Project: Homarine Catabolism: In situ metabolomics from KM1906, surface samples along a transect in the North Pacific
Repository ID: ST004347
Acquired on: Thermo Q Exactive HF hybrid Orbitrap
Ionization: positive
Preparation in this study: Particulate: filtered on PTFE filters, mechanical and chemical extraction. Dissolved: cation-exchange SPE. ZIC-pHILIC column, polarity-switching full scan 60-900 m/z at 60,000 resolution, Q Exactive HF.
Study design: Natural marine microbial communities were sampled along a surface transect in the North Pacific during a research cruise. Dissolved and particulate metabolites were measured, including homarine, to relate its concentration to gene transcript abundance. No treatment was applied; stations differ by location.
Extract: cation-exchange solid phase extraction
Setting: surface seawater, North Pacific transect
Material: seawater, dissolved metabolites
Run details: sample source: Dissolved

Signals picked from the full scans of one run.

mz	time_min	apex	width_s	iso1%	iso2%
359.205	4.08	1.7e4	9	-	-
173.129	4.08	1.6e4	13	-	-
166.080	4.09	2.0e4	26	-	-
371.327	4.09	1.9e4	54	-	-
124.112	4.09	1.9e4	45	-	-
161.032	4.09	1.9e4	14	-	-
136.112	4.09	1.8e4	54	-	-
117.066	4.09	1.7e4	18	-	-
170.154	4.09	1.7e4	39	-	-
115.087	4.11	2.9e4	27	-	-
101.071	4.13	4.7e4	31	-	-
186.149	4.13	2.2e4	119	-	-
302.306	4.13	2.2e4	15	-	-
334.311	4.13	2.0e4	71	-	-
140.082	4.13	2.0e4	18	-	-
219.048	4.13	1.9e4	19	-	-
126.092	4.13	1.8e4	8	-	-
319.055	4.13	1.7e4	21	-	-
142.004	4.13	1.6e4	10	-	-
209.102	4.14	1.7e4	19	-	-
136.051	4.14	1.6e4	30	-	-
113.060	4.14	1.5e4	10	-	-
216.096	4.16	2.9e4	19	-	-
125.037	4.16	1.8e4	36	-	-
165.139	4.16	1.8e4	15	-	-
126.055	4.16	1.6e4	9	-	-
218.212	4.16	1.5e4	6	-	-
141.114	4.17	9.0e4	13	-	-
112.051	4.17	4.3e4	35	-	-
133.064	4.17	1.8e4	7	-	-
148.039	4.17	1.7e4	37	-	-
113.035	4.19	2.6e4	33	-	-
183.102	4.19	1.5e4	21	-	-
358.234	4.22	1.9e4	7	-	-
262.238	4.22	1.8e4	12	-	-
78.956	4.22	1.5e4	7	-	-
141.114	4.25	7.6e4	25	-	-
126.128	4.25	1.9e4	36	-	-
125.096	4.25	1.8e4	67	-	-
288.253	4.25	1.7e4	8	-	-
157.170	4.25	1.6e4	10	-	-
173.129	4.25	1.6e4	19	-	-
143.107	4.28	1.9e4	14	-	-
161.032	4.30	1.7e4	6	-	-
199.049	4.31	2.2e4	52	-	-
227.574	4.31	2.1e4	7	-	-
128.144	4.31	1.8e4	9	-	-
189.149	4.31	1.8e4	20	-	-
356.280	4.31	1.5e4	32	-	-
339.088	4.33	1.6e4	40	-	-
179.064	4.34	1.7e4	7	-	-
111.081	4.34	1.7e4	14	-	-
126.092	4.36	1.5e4	5	-	-
140.082	4.37	1.8e4	20	-	-
226.211	4.37	1.6e4	21	-	-
405.135	4.39	5.1e4	37	-	-
84.058	4.39	3.1e4	29	-	-
167.082	4.39	1.7e4	6	-	-
104.037	4.39	1.7e4	42	-	-
188.128	4.39	1.7e4	23	-	-
125.082	4.39	1.7e4	15	-	-
234.134	4.41	1.5e4	28	-	-
170.045	4.42	3.2e4	22	-	-
152.128	4.42	2.1e4	23	-	-
166.975	4.42	1.6e4	7	-	-
141.984	4.44	1.6e4	12	-	-
246.243	4.45	2.0e4	105	-	-
154.050	4.47	1.8e4	47	-	-
256.059	4.48	2.1e4	42	-	-
184.038	4.48	1.9e4	56	-	-
121.966	4.48	1.7e4	47	-	-
284.295	4.48	1.6e4	21	-	-
128.144	4.48	1.6e4	24	-	-
139.076	4.48	1.5e4	9	-	-
186.066	4.51	2.2e4	43	-	-
88.096	4.51	2.0e4	76	-	-
99.056	4.53	8.8e4	30	-	-
127.074	4.53	4.3e4	5	-	-
240.919	4.53	2.0e4	36	-	-
172.039	4.55	4.0e4	40	-	-
386.977	4.55	1.6e4	16	-	-
211.200	4.56	2.2e4	31	-	-
316.189	4.56	1.7e4	34	-	-
334.311	4.58	1.9e4	29	-	-
338.056	4.58	1.7e4	33	-	-
123.115	4.59	3.9e4	42	-	-
126.092	4.59	2.3e4	20	-	-
366.373	4.59	2.1e4	55	-	-
86.055	4.61	1.6e4	13	-	-
106.066	4.61	1.5e4	17	-	-
191.053	4.62	3.8e4	27	-	-
134.118	4.62	2.0e4	32	-	-
230.085	4.62	1.7e4	8	-	-
358.234	4.62	1.6e4	20	-	-
150.055	4.64	2.1e4	39	-	-
148.035	4.64	1.8e4	40	-	-
179.064	4.64	1.6e4	8	-	-
180.102	4.65	2.1e4	69	-	-
227.201	4.65	1.6e4	20	-	-
460.270	4.65	1.6e4	24	-	-
